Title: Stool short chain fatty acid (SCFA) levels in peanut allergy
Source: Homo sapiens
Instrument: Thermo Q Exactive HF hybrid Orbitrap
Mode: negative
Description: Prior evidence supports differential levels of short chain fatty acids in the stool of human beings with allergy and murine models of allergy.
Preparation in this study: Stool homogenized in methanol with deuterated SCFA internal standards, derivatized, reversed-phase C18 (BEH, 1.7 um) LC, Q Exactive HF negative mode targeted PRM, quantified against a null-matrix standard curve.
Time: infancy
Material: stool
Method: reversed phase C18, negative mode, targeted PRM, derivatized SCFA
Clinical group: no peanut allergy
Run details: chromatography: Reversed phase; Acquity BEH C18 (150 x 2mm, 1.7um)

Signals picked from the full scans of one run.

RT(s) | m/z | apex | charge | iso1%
246 | 267.9088 | 1.5e4 | - | -
246 | 386.8625 | 1.4e4 | - | -
247 | 237.8974 | 2.9e4 | - | -
247 | 229.8741 | 2.8e4 | - | -
247 | 327.9741 | 2.5e4 | - | -
247 | 286.9082 | 2.1e4 | - | -
247 | 339.9118 | 2.0e4 | - | -
247 | 172.8295 | 1.5e4 | - | -
247 | 231.8710 | 1.3e4 | - | -
247 | 295.8819 | 1.3e4 | - | -
247 | 226.9000 | 1.1e4 | - | -
247 | 247.8901 | 1.1e4 | - | -
247 | 276.9863 | 1.0e4 | - | -
247 | 229.9522 | 9.4e3 | - | -
247 | 299.8279 | 2.5e4 | - | -
247 | 287.9060 | 1.9e4 | - | -
247 | 430.8628 | 1.6e4 | - | -
247 | 204.8924 | 1.4e4 | - | -
247 | 259.9095 | 1.3e4 | - | -
247 | 173.1175 | 1.2e4 | - | -
247 | 355.8557 | 1.1e4 | - | -
247 | 281.8549 | 9.7e3 | - | -
248 | 235.8605 | 2.0e4 | - | -
248 | 299.9909 | 1.7e4 | - | -
248 | 299.8508 | 1.3e4 | - | -
248 | 248.9219 | 1.2e4 | - | -
248 | 169.0498 | 1.0e4 | - | -
248 | 307.8906 | 2.7e4 | - | -
248 | 179.8413 | 2.2e4 | - | -
248 | 291.8747 | 2.2e4 | - | -
248 | 418.8462 | 1.6e4 | - | -
248 | 287.8691 | 1.1e4 | - | -
248 | 286.9699 | 1.0e4 | - | -
248 | 259.8162 | 2.4e4 | - | -
248 | 321.9427 | 2.0e4 | - | -
248 | 398.8868 | 1.9e4 | - | -
248 | 353.8566 | 1.5e4 | - | -
248 | 154.8973 | 1.4e4 | - | -
248 | 187.9338 | 1.3e4 | - | -
248 | 345.8940 | 1.1e4 | - | -
248 | 421.8433 | 9.6e3 | - | -
249 | 163.9405 | 2.4e4 | - | -
249 | 388.8915 | 1.9e4 | - | -
249 | 403.8786 | 1.8e4 | - | -
249 | 282.9538 | 1.6e4 | - | -
249 | 319.9837 | 1.6e4 | - | -
249 | 359.8528 | 1.3e4 | - | -
249 | 402.8989 | 1.1e4 | - | -
249 | 216.9091 | 1.0e4 | - | -
249 | 311.9345 | 9.6e3 | - | -
249 | 387.8758 | 1.0e4 | - | -
249 | 171.8311 | 2.1e4 | - | -
249 | 325.8624 | 1.7e4 | - | -
249 | 169.9067 | 1.1e4 | - | -
249 | 211.9078 | 1.1e4 | - | -
249 | 177.9402 | 1.0e4 | - | -
249 | 216.8984 | 1.0e4 | - | -
249 | 235.9901 | 2.1e4 | - | -
249 | 337.8892 | 1.9e4 | - | -
249 | 233.9990 | 1.2e4 | - | -
249 | 411.8551 | 1.1e4 | - | -
250 | 282.9497 | 2.0e4 | - | -
250 | 363.8697 | 1.7e4 | - | -
250 | 492.8060 | 1.2e4 | - | -
250 | 417.9254 | 9.6e3 | - | -
250 | 189.8884 | 9.5e3 | - | -
250 | 160.9129 | 9.4e3 | - | -
250 | 211.8304 | 1.9e4 | - | -
250 | 369.9059 | 1.6e4 | - | -
250 | 299.8413 | 1.3e4 | - | -
250 | 344.8220 | 1.2e4 | - | -
250 | 180.9299 | 9.9e3 | - | -
250 | 172.9818 | 9.8e3 | - | -
250 | 222.9059 | 1.4e4 | - | -
250 | 269.9062 | 1.3e4 | - | -
250 | 154.0137 | 1.1e4 | - | -
250 | 321.9038 | 1.7e4 | - | -
250 | 181.9313 | 1.5e4 | - | -
250 | 345.8644 | 1.3e4 | - | -
250 | 239.8965 | 1.1e4 | - | -
250 | 166.9425 | 1.1e4 | - | -
251 | 279.9548 | 2.1e4 | - | -
251 | 213.8871 | 1.6e4 | - | -
251 | 345.8940 | 1.1e4 | - | -
251 | 484.8347 | 9.6e3 | - | -
251 | 279.9020 | 8.6e3 | - | -
251 | 235.8612 | 2.1e4 | - | -
251 | 427.8586 | 2.0e4 | - | -
251 | 365.8892 | 1.7e4 | - | -
251 | 264.9286 | 1.0e4 | - | -
251 | 332.9324 | 8.1e3 | - | -
251 | 225.9153 | 2.2e4 | - | -
251 | 237.8974 | 2.1e4 | - | -
251 | 206.8398 | 1.2e4 | - | -
251 | 227.9665 | 1.1e4 | - | -
251 | 281.8550 | 9.4e3 | - | -
251 | 333.8980 | 9.3e3 | - | -
252 | 377.8577 | 1.6e4 | - | -
252 | 186.1129 | 1.2e4 | - | -
252 | 216.8716 | 9.7e3 | - | -
252 | 208.8368 | 9.4e3 | - | -
252 | 377.8672 | 2.1e4 | - | -
252 | 411.8939 | 1.5e4 | - | -
252 | 222.8856 | 8.0e3 | - | -
252 | 359.8622 | 1.2e4 | - | -
252 | 200.1287 | 1.1e4 | - | -
252 | 358.8105 | 1.0e4 | - | -
252 | 215.9045 | 1.0e4 | - | -
252 | 482.8120 | 1.0e4 | - | -
252 | 302.8992 | 2.8e4 | - | -
252 | 273.9235 | 1.6e4 | - | -
252 | 226.9002 | 1.5e4 | - | -
252 | 244.9602 | 1.2e4 | - | -
252 | 247.8847 | 1.0e4 | - | -
252 | 316.8970 | 8.1e3 | - | -
253 | 219.9309 | 1.4e4 | - | -
253 | 255.9509 | 1.1e4 | - | -
253 | 344.8220 | 1.1e4 | - | -
253 | 305.8853 | 9.8e3 | - | -
253 | 362.9027 | 8.2e3 | - | -
253 | 328.8948 | 2.2e4 | - | -
253 | 160.9135 | 1.1e4 | - | -
253 | 169.0862 | 9.8e3 | - | -
253 | 168.9468 | 8.8e3 | - | -
253 | 159.9644 | 1.7e4 | - | -
253 | 200.8803 | 1.1e4 | - | -
253 | 287.9162 | 1.1e4 | - | -
253 | 223.9178 | 1.1e4 | - | -
253 | 304.9179 | 9.9e3 | - | -
253 | 273.8847 | 8.1e3 | - | -
254 | 214.8920 | 8.9e3 | - | -
254 | 249.9346 | 1.1e4 | - | -
254 | 210.9495 | 1.1e4 | - | -
254 | 214.0330 | 7.7e3 | - | -
255 | 168.9477 | 9.8e3 | - | -
255 | 266.9098 | 8.6e3 | - | -
255 | 298.9405 | 8.1e3 | - | -
255 | 223.9020 | 2.2e4 | - | -
255 | 312.0840 | 1.9e4 | - | -
255 | 156.9149 | 1.9e4 | - | -
255 | 190.0140 | 1.3e4 | - | -
255 | 216.9091 | 1.2e4 | - | -
255 | 186.9387 | 9.3e3 | - | -
255 | 179.0343 | 8.0e3 | - | -
255 | 240.1261 | 7.9e3 | - | -
255 | 174.9964 | 1.5e4 | - | -
255 | 345.9019 | 1.3e4 | - | -
255 | 194.9267 | 1.1e4 | - | -
255 | 288.9148 | 9.6e3 | - | -
255 | 200.8897 | 8.3e3 | - | -
255 | 189.0296 | 8.1e3 | - | -
255 | 437.8489 | 1.4e4 | - | -
255 | 256.8950 | 9.8e3 | - | -
255 | 279.9020 | 8.3e3 | - | -
255 | 186.9334 | 8.0e3 | - | -
256 | 323.9006 | 1.8e4 | - | -
256 | 231.8711 | 1.2e4 | - | -
256 | 351.9011 | 1.2e4 | - | -
256 | 355.8556 | 1.1e4 | - | -
256 | 173.1176 | 9.7e3 | - | -
256 | 283.9135 | 2.8e4 | - | -
256 | 399.9200 | 2.0e4 | - | -
256 | 265.9278 | 1.1e4 | - | -
256 | 387.8757 | 1.1e4 | - | -
256 | 333.8777 | 8.9e3 | - | -
256 | 235.8631 | 1.4e4 | - | -
256 | 187.9338 | 1.2e4 | - | -
256 | 180.9295 | 1.1e4 | - | -
256 | 154.0137 | 9.3e3 | - | -
256 | 312.8584 | 7.5e3 | - | -
257 | 171.8310 | 2.0e4 | - | -
257 | 172.9818 | 1.0e4 | - | -
257 | 387.8341 | 8.9e3 | - | -
257 | 191.9304 | 8.8e3 | - | -
257 | 250.9647 | 8.7e3 | - | -
257 | 213.0223 | 7.9e3 | - | -
257 | 150.9460 | 1.1e4 | - | -
257 | 346.8672 | 9.4e3 | - | -
257 | 290.9034 | 7.7e3 | - | -
257 | 159.9811 | 7.1e3 | - | -
257 | 221.8422 | 9.9e3 | - | -
257 | 333.8984 | 1.3e4 | - | -
257 | 163.0392 | 1.0e4 | - | -
257 | 200.9858 | 9.1e3 | - | -
257 | 369.9221 | 8.6e3 | - | -
258 | 190.0140 | 9.9e3 | - | -
258 | 321.9117 | 8.0e3 | - | -
258 | 250.9157 | 7.9e3 | - | -
258 | 186.8920 | 7.8e3 | - | -
258 | 320.1365 | 1.7e4 | - | -
258 | 332.9222 | 1.5e4 | - | -
258 | 154.9456 | 1.2e4 | - | -
258 | 355.8937 | 8.6e3 | - | -
258 | 287.8696 | 7.5e3 | - | -
258 | 249.9420 | 7.1e3 | - | -
258 | 174.9139 | 1.5e4 | - | -
258 | 169.8343 | 1.2e4 | - | -
258 | 256.8952 | 1.2e4 | - | -
258 | 216.8889 | 8.7e3 | - | -
258 | 443.8658 | 2.1e4 | - | -
258 | 255.0333 | 9.6e3 | - | -
258 | 195.9240 | 8.5e3 | - | -
259 | 244.8880 | 1.1e4 | - | -
259 | 275.9939 | 7.8e3 | - | -
259 | 185.9155 | 6.9e3 | - | -
259 | 343.8672 | 2.9e4 | - | -
259 | 429.8599 | 1.6e4 | - | -
259 | 338.1110 | 1.3e4 | - | -
259 | 216.8984 | 1.2e4 | - | -
259 | 282.8801 | 1.1e4 | - | -
259 | 283.9294 | 1.1e4 | - | -
259 | 247.8848 | 9.1e3 | - | -
259 | 306.8591 | 8.8e3 | - | -
259 | 154.8976 | 1.9e4 | - | -
259 | 200.9401 | 1.2e4 | - | -
259 | 266.8824 | 9.8e3 | - | -
259 | 168.9478 | 8.6e3 | - | -
260 | 320.9038 | 1.9e4 | - | -
260 | 259.9095 | 1.1e4 | - | -
260 | 160.9144 | 9.1e3 | - | -
260 | 327.0013 | 7.9e3 | - | -
260 | 171.8311 | 1.8e4 | - | -
260 | 231.8631 | 1.7e4 | - | -
260 | 272.8990 | 1.0e4 | - | -
260 | 204.9365 | 9.3e3 | - | -
260 | 169.0863 | 8.1e3 | - | -
260 | 215.0921 | 8.0e3 | - | -
260 | 357.8576 | 7.6e3 | - | -
260 | 266.9098 | 7.0e3 | - | -
260 | 294.9150 | 2.3e4 | - | -
260 | 316.9061 | 2.2e4 | - | -
260 | 301.9344 | 1.7e4 | - | -
260 | 237.8974 | 1.7e4 | - | -
260 | 208.9828 | 1.1e4 | - | -
260 | 238.8898 | 1.1e4 | - | -
260 | 292.8704 | 9.6e3 | - | -
260 | 181.0158 | 9.2e3 | - | -
260 | 207.9756 | 8.1e3 | - | -
260 | 430.8627 | 6.8e3 | - | -
260 | 169.9067 | 9.4e3 | - | -
260 | 163.0392 | 9.0e3 | - | -
261 | 162.9817 | 6.6e3 | - | -
261 | 272.8900 | 1.2e4 | - | -
261 | 160.9143 | 8.9e3 | - | -
261 | 180.9119 | 8.8e3 | - | -
261 | 226.8975 | 8.0e3 | - | -
261 | 344.8221 | 7.5e3 | - | -
261 | 185.0425 | 1.8e4 | - | -
261 | 387.8757 | 9.0e3 | - | -
261 | 281.0893 | 8.1e3 | - | -
261 | 223.9019 | 1.9e4 | - | -
261 | 276.9223 | 1.1e4 | - | -
261 | 353.8571 | 9.2e3 | - | -
261 | 314.8510 | 8.1e3 | - | -
261 | 189.8884 | 7.7e3 | - | -
262 | 215.9262 | 2.1e4 | - | -
262 | 226.8998 | 1.3e4 | - | -
262 | 319.8885 | 9.5e3 | - | -
262 | 249.9049 | 9.2e3 | - | -
262 | 323.9094 | 8.4e3 | - | -
262 | 218.9340 | 8.3e3 | - | -
262 | 214.1072 | 8.1e3 | - | -
262 | 250.9157 | 7.6e3 | - | -
262 | 235.8613 | 1.9e4 | - | -
262 | 174.0013 | 1.4e4 | - | -
262 | 216.9283 | 1.5e4 | - | -
262 | 214.0330 | 8.9e3 | - | -
262 | 159.9810 | 8.2e3 | - | -
262 | 169.9445 | 7.4e3 | - | -
262 | 171.9404 | 7.4e3 | - | -
263 | 201.9319 | 8.1e3 | - | -
263 | 321.9117 | 9.4e3 | - | -
263 | 171.8307 | 1.4e4 | - | -
263 | 341.9058 | 8.5e3 | - | -
263 | 272.8805 | 7.2e3 | - | -
263 | 264.9139 | 6.2e3 | - | -
263 | 222.9834 | 6.1e3 | - | -
264 | 222.9154 | 2.6e4 | - | -
264 | 174.9141 | 1.6e4 | - | -
264 | 395.9089 | 1.0e4 | - | -
264 | 362.9027 | 9.1e3 | - | -
264 | 160.9129 | 9.1e3 | - | -
264 | 333.8776 | 8.0e3 | - | -
264 | 214.8920 | 7.5e3 | - | -
264 | 482.8121 | 7.4e3 | - | -
264 | 216.8709 | 6.9e3 | - | -
264 | 216.0128 | 2.0e4 | - | -
264 | 168.9475 | 1.1e4 | - | -
264 | 172.8672 | 9.6e3 | - | -
264 | 357.8575 | 8.1e3 | - | -
264 | 182.9879 | 7.0e3 | - | -
264 | 191.9312 | 1.0e4 | - | -
264 | 388.8744 | 7.1e3 | - | -
265 | 235.9921 | 1.6e4 | - | -
265 | 282.8801 | 9.2e3 | - | -
265 | 355.8936 | 9.1e3 | - | -
265 | 296.8904 | 8.7e3 | - | -
265 | 300.9193 | 8.0e3 | - | -
265 | 255.9509 | 7.2e3 | - | -
265 | 237.8973 | 1.4e4 | - | -
265 | 169.0862 | 8.7e3 | - | -
265 | 464.8790 | 1.0e4 | - | -
265 | 255.0333 | 9.1e3 | - | -
265 | 417.9254 | 8.7e3 | - | -
265 | 198.0460 | 8.1e3 | - | -
265 | 215.9045 | 7.9e3 | - | -
265 | 433.8370 | 6.6e3 | - | -
266 | 226.9005 | 1.3e4 | - | -
266 | 160.9143 | 9.7e3 | - | -
266 | 192.8898 | 9.3e3 | - | -
266 | 228.9939 | 9.0e3 | - | -
266 | 292.8703 | 8.5e3 | - | -
266 | 153.9324 | 9.7e3 | - | -
266 | 195.0600 | 8.5e3 | - | -
266 | 329.8387 | 7.4e3 | - | -
267 | 163.0392 | 9.1e3 | - | -
267 | 351.1508 | 9.3e3 | - | -
267 | 206.8398 | 9.0e3 | - | -
267 | 172.9289 | 8.8e3 | - | -
267 | 306.8592 | 6.4e3 | - | -
267 | 355.8937 | 8.9e3 | - | -
267 | 223.0915 | 8.1e3 | - | -
267 | 173.8283 | 5.8e3 | - | -
267 | 182.9210 | 1.1e4 | - | -
267 | 223.9178 | 9.9e3 | - | -
267 | 164.8353 | 7.9e3 | - | -
267 | 268.9209 | 7.4e3 | - | -
267 | 298.9412 | 7.1e3 | - | -
267 | 244.1542 | 6.9e3 | - | -
268 | 265.9278 | 1.1e4 | - | -
268 | 237.8974 | 1.1e4 | - | -
268 | 191.9293 | 1.1e4 | - | -
268 | 171.9404 | 7.5e3 | - | -
268 | 323.9094 | 7.1e3 | - | -
268 | 226.0695 | 6.3e3 | - | -
268 | 234.9341 | 9.0e3 | - | -
268 | 168.9477 | 8.0e3 | - | -
268 | 220.9236 | 7.2e3 | - | -
268 | 235.9905 | 1.8e4 | - | -
268 | 185.0061 | 1.2e4 | - | -
268 | 180.9292 | 9.1e3 | - | -
268 | 187.0606 | 7.4e3 | - | -
268 | 162.9816 | 6.5e3 | - | -
268 | 154.0501 | 6.4e3 | - | -
268 | 181.0159 | 8.3e3 | - | -
268 | 325.9066 | 7.4e3 | - | -
269 | 171.8312 | 1.8e4 | - | -
269 | 165.0549 | 1.2e4 | - | -
269 | 204.9663 | 1.1e4 | - | -
269 | 159.9811 | 7.2e3 | - | -
269 | 190.0140 | 1.4e4 | - | -
269 | 199.0971 | 8.7e3 | - | -
269 | 168.9471 | 9.2e3 | - | -
269 | 333.0184 | 7.6e3 | - | -
269 | 287.9163 | 6.6e3 | - | -
270 | 250.9158 | 8.0e3 | - | -
270 | 310.8876 | 7.2e3 | - | -
270 | 191.9305 | 9.8e3 | - | -
270 | 179.0343 | 9.3e3 | - | -
270 | 356.9243 | 6.8e3 | - | -
271 | 215.0922 | 1.0e4 | - | -
271 | 229.9371 | 9.5e3 | - | -
271 | 464.8789 | 8.4e3 | - | -
271 | 345.9020 | 7.5e3 | - | -
271 | 321.9118 | 6.1e3 | - | -
271 | 267.9239 | 6.1e3 | - | -
271 | 161.0447 | 5.7e3 | - | -
271 | 235.8610 | 1.9e4 | - | -
271 | 174.9139 | 1.6e4 | - | -
271 | 244.9854 | 1.0e4 | - | -
271 | 324.9428 | 8.8e3 | - | -
271 | 268.9209 | 8.2e3 | - | -
271 | 158.0143 | 7.4e3 | - | -
271 | 266.8730 | 6.3e3 | - | -
271 | 300.9194 | 6.1e3 | - | -
272 | 289.0239 | 9.6e3 | - | -
272 | 201.0763 | 9.1e3 | - | -
272 | 201.9057 | 7.9e3 | - | -
272 | 175.0605 | 7.1e3 | - | -
272 | 189.0296 | 6.9e3 | - | -
272 | 391.8883 | 7.9e3 | - | -
272 | 162.9117 | 6.5e3 | - | -
272 | 182.9879 | 6.0e3 | - | -
272 | 286.9123 | 9.9e3 | - | -
272 | 200.9858 | 8.1e3 | - | -
272 | 275.9939 | 7.8e3 | - | -
272 | 198.0788 | 7.8e3 | - | -
272 | 186.8874 | 7.6e3 | - | -
272 | 216.9664 | 5.4e3 | - | -
272 | 223.9020 | 1.8e4 | - | -
272 | 214.1445 | 5.8e3 | - | -
273 | 387.8757 | 1.1e4 | - | -
273 | 162.9816 | 8.3e3 | - | -
273 | 320.8712 | 8.0e3 | - | -
273 | 183.0268 | 2.3e4 | - | -
273 | 235.9901 | 1.8e4 | - | -
273 | 196.9566 | 8.1e3 | - | -
273 | 195.9065 | 7.2e3 | - | -
273 | 198.0460 | 7.2e3 | - | -
273 | 272.8805 | 7.1e3 | - | -
